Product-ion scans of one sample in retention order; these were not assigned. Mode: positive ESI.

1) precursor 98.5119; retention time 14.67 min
ProductMz | int
77.9987 | 139
82.9952 | 85
87.0043 | 999
88.0046 | 194
96.0087 | 780
97.0106 | 224

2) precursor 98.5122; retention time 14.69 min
ProductMz | int
77.9980 | 151
87.0040 | 999
88.0049 | 96
96.0095 | 754
97.0093 | 175

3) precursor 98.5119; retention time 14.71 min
ProductMz | int
77.9991 | 204
82.9959 | 50
87.0040 | 999
96.0088 | 882
97.0086 | 166

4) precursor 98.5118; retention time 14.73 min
ProductMz | int
77.9982 | 187
82.9955 | 108
87.0037 | 984
88.0047 | 97
95.0117 | 44
95.9881 | 48
96.0096 | 999
97.0101 | 112

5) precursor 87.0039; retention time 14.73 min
ProductMz | int
85.9625 | 220
86.0070 | 999
86.5046 | 262
87.0031 | 312

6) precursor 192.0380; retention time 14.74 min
ProductMz | int
84.9612 | 779
86.0956 | 348
102.9593 | 330
105.0718 | 449
105.9519 | 312
115.0559 | 339
123.9654 | 495
127.0525 | 302
129.0716 | 321
135.0421 | 293
140.9522 | 348
141.9584 | 293
145.9866 | 385
158.0313 | 412
159.0403 | 578
161.0420 | 348
162.0426 | 330
164.9847 | 293
169.9596 | 302
170.0423 | 321
171.0801 | 302
175.0347 | 293
176.9503 | 348
177.0480 | 440
178.0562 | 788
181.0313 | 999
185.0587 | 752
189.0519 | 651
189.8627 | 385
190.0378 | 422

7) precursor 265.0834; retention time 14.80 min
ProductMz | int
81.0737 | 150
113.0588 | 115
136.9430 | 111
139.9839 | 167
147.0411 | 111
150.0901 | 125
151.0090 | 97
152.0275 | 125
156.8958 | 125
157.8920 | 153
159.0297 | 164
159.9720 | 157
161.9700 | 129
162.9244 | 139
163.0399 | 118
176.9657 | 84
177.0444 | 766
177.1498 | 115
179.0897 | 108
182.0463 | 108
185.0516 | 111
192.9842 | 129
195.0335 | 118
195.0546 | 129
196.0558 | 84
211.0796 | 160
215.2289 | 146
215.9187 | 101
218.0755 | 202
220.9521 | 87
239.9843 | 90
241.9513 | 129
245.1275 | 87
257.0704 | 125
259.9263 | 129
265.0863 | 999

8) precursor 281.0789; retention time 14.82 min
ProductMz | int
119.0853 | 416
145.9890 | 227
176.0587 | 280
176.1434 | 204
183.0352 | 288
187.0734 | 431
188.0186 | 219
193.0138 | 219
198.9669 | 265
200.8671 | 999
201.0896 | 257
204.8733 | 227
206.8894 | 280
208.8851 | 416
213.0570 | 431
216.0274 | 295
216.8708 | 280
219.0096 | 227
221.8870 | 288
226.8797 | 227
229.0877 | 530
236.8760 | 348
240.0249 | 227
244.0729 | 257
249.0024 | 219
250.0248 | 235
253.0577 | 227
255.0056 | 303
257.8924 | 227
258.0930 | 666
259.8909 | 462
260.9653 | 250
262.9763 | 204
267.0677 | 356
277.0684 | 280
279.1516 | 295

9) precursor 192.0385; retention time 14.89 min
ProductMz | int
90.9432 | 132
95.0508 | 149
113.9623 | 334
115.9764 | 186
120.9485 | 132
126.9441 | 125
128.0606 | 196
128.9512 | 999
129.9530 | 138
131.9735 | 300
140.9523 | 165
143.0234 | 135
143.0862 | 132
145.9306 | 132
146.9608 | 675
147.0442 | 135
150.0304 | 149
156.0110 | 122
157.0651 | 175
159.0216 | 341
160.0166 | 253
161.0208 | 209
164.9812 | 263
172.0290 | 412
173.0607 | 135
175.0362 | 172
176.0436 | 128
177.0390 | 385
180.0317 | 175
181.0306 | 408
185.0578 | 759
186.0669 | 243
189.0513 | 310
190.0323 | 135
190.0619 | 192
192.0409 | 921

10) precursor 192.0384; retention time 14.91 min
ProductMz | int
88.9709 | 129
89.9408 | 162
105.0666 | 188
121.8824 | 185
123.9704 | 185
127.0028 | 132
128.0627 | 165
128.9503 | 999
129.0648 | 185
135.0409 | 188
141.0302 | 152
144.9616 | 237
146.0018 | 125
146.9604 | 353
148.0346 | 122
148.9442 | 204
156.9671 | 135
160.0174 | 462
164.9838 | 142
168.0391 | 165
168.9785 | 208
169.0314 | 244
172.0291 | 455
173.1010 | 155
175.0329 | 135
180.0468 | 162
181.0306 | 195
185.0601 | 317
186.0224 | 155
186.0490 | 185
190.0363 | 439
192.0396 | 491

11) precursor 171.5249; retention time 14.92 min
ProductMz | int
84.9390 | 250
84.9588 | 999
89.9377 | 258
91.0567 | 258
103.0609 | 289
106.0319 | 281
122.0176 | 265
122.9612 | 258
123.9706 | 289
126.9661 | 640
128.0642 | 250
129.0151 | 390
129.9565 | 265
130.9696 | 531
131.0493 | 437
132.0009 | 320
137.9628 | 250
145.9931 | 265
146.0269 | 320
147.9958 | 312
148.0198 | 460
148.9838 | 515
149.9552 | 265
150.0119 | 827
151.0438 | 297
153.0695 | 258
154.0763 | 289
154.9627 | 304
159.0427 | 437
161.0336 | 336
168.0467 | 390
169.0237 | 905

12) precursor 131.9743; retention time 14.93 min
ProductMz | int
80.9938 | 197
84.9602 | 145
86.0974 | 999
88.0041 | 276
88.0149 | 210
89.9374 | 99
90.9036 | 210
90.9444 | 138
90.9770 | 184
91.9225 | 191
99.0064 | 250
100.0088 | 296
102.9496 | 230
104.0071 | 342
106.0137 | 197
107.9494 | 296
108.0060 | 191
108.0269 | 289
112.9594 | 158
112.9903 | 302
113.9623 | 164
117.9354 | 164
118.9422 | 197
121.9688 | 164
122.0197 | 677
122.9606 | 177
123.9616 | 158
125.9566 | 171
126.9638 | 250
129.0201 | 158
131.9750 | 592

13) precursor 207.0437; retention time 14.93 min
ProductMz | int
84.9606 | 183
113.9617 | 221
118.9676 | 202
120.9644 | 164
122.9788 | 183
125.9837 | 493
126.9908 | 183
130.0700 | 247
139.9958 | 329
141.9566 | 190
141.9839 | 999
143.9791 | 221
143.9978 | 259
145.1029 | 164
147.9836 | 209
150.0590 | 228
150.1360 | 234
154.0762 | 221
156.9753 | 177
164.9947 | 177
166.0264 | 202
166.0730 | 234
172.0539 | 411
179.0802 | 190
180.8695 | 164
181.0693 | 202
183.0797 | 253
185.0187 | 183
185.0585 | 348
186.0494 | 202
191.0023 | 221
194.0527 | 234
195.9753 | 215
200.0449 | 164

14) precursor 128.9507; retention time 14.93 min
ProductMz | int
82.0656 | 36
83.0892 | 47
84.0804 | 37
84.9686 | 37
86.9381 | 67
88.9661 | 48
89.9409 | 89
96.9375 | 29
96.9627 | 94
96.9952 | 46
99.9489 | 24
102.9491 | 71
108.0052 | 41
108.9570 | 42
114.9717 | 35
116.9708 | 47
118.9666 | 67
119.0132 | 59
128.9514 | 999

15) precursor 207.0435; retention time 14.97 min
ProductMz | int
90.9413 | 161
106.9254 | 181
109.1000 | 216
116.9741 | 145
125.9853 | 268
128.9472 | 354
141.9842 | 417
144.9941 | 252
149.0897 | 142
153.0796 | 138
155.8539 | 161
160.9887 | 134
161.0353 | 193
162.0348 | 193
170.0477 | 216
171.0980 | 138
178.0448 | 295
182.0487 | 185
185.0558 | 606
185.9862 | 150
187.0308 | 150
187.0683 | 169
188.0822 | 169
191.0359 | 153
194.9806 | 189
196.0376 | 322
197.9229 | 145
200.0423 | 275
201.9654 | 138
202.0755 | 181
205.0843 | 433
205.1289 | 350
205.1956 | 999
207.0448 | 279

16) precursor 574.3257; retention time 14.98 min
ProductMz | int
125.0588 | 97
183.0999 | 51
213.0565 | 117
243.1715 | 278
251.0712 | 46
345.2403 | 999
346.2434 | 172
349.1401 | 292
350.1444 | 40

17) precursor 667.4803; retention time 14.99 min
ProductMz | int
81.0727 | 43
159.0338 | 66
183.1007 | 61
199.0361 | 48
204.8508 | 40
212.0719 | 44
213.0520 | 100
228.9537 | 80
243.1721 | 94
258.0862 | 55
277.0488 | 47
326.1519 | 42
329.0132 | 62
345.2402 | 999
346.2421 | 133
349.1445 | 207
350.1504 | 51
358.8575 | 44
409.0199 | 66
417.1204 | 44
427.0855 | 52
470.5602 | 41
502.7359 | 43
595.7475 | 43
602.8096 | 55

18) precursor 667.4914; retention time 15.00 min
ProductMz | int
81.0312 | 80
109.0979 | 42
164.1513 | 44
165.0355 | 41
172.8605 | 60
210.9515 | 42
213.0512 | 61
243.0553 | 57
260.0918 | 42
289.8362 | 50
290.0817 | 72
304.0739 | 55
311.7974 | 56
323.1516 | 47
328.1779 | 55
331.7045 | 42
335.9958 | 41
338.1095 | 41
345.2383 | 999
346.2435 | 295
347.2494 | 75
349.1429 | 168
388.9819 | 43
400.1300 | 51
401.1194 | 65
402.9187 | 63
408.7330 | 42
414.1716 | 51
417.1175 | 47
439.8240 | 47
441.4065 | 70
458.9942 | 49
507.0746 | 56
512.0944 | 41
585.7667 | 43
611.7198 | 43

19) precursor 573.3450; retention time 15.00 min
ProductMz | int
125.0569 | 100
163.1481 | 41
183.0997 | 40
213.0548 | 113
228.0765 | 76
243.1715 | 271
244.1747 | 43
251.0703 | 65
345.2404 | 999
346.0126 | 48
346.2461 | 222
349.1423 | 203
350.1501 | 44

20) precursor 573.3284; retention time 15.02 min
ProductMz | int
81.0315 | 99
125.0582 | 163
213.0549 | 193
243.1749 | 190
345.2429 | 999
346.2498 | 218
349.1447 | 200
379.0765 | 40

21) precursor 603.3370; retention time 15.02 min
ProductMz | int
81.0314 | 70
107.0837 | 46
125.0582 | 118
182.0796 | 46
185.0613 | 53
211.0764 | 42
213.0572 | 538
214.0609 | 91
215.0710 | 48
228.0813 | 240
229.0854 | 121
243.0653 | 81
243.1719 | 191
244.1692 | 50
265.0820 | 55
281.0816 | 64
282.0875 | 46
303.9976 | 44
345.2427 | 999
346.2447 | 289
349.1490 | 154
361.2377 | 41
370.0853 | 49
374.0105 | 143
375.0090 | 104
377.0386 | 55
378.1009 | 41
379.1012 | 41
386.1107 | 101
476.1487 | 53
491.1481 | 42

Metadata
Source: Citrus sinensis
MS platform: maXis 4G
Preparation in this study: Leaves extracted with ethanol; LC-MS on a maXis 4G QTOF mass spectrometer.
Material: leaf
Extract: ethanol
Method: maXis 4G LC-MS
Project: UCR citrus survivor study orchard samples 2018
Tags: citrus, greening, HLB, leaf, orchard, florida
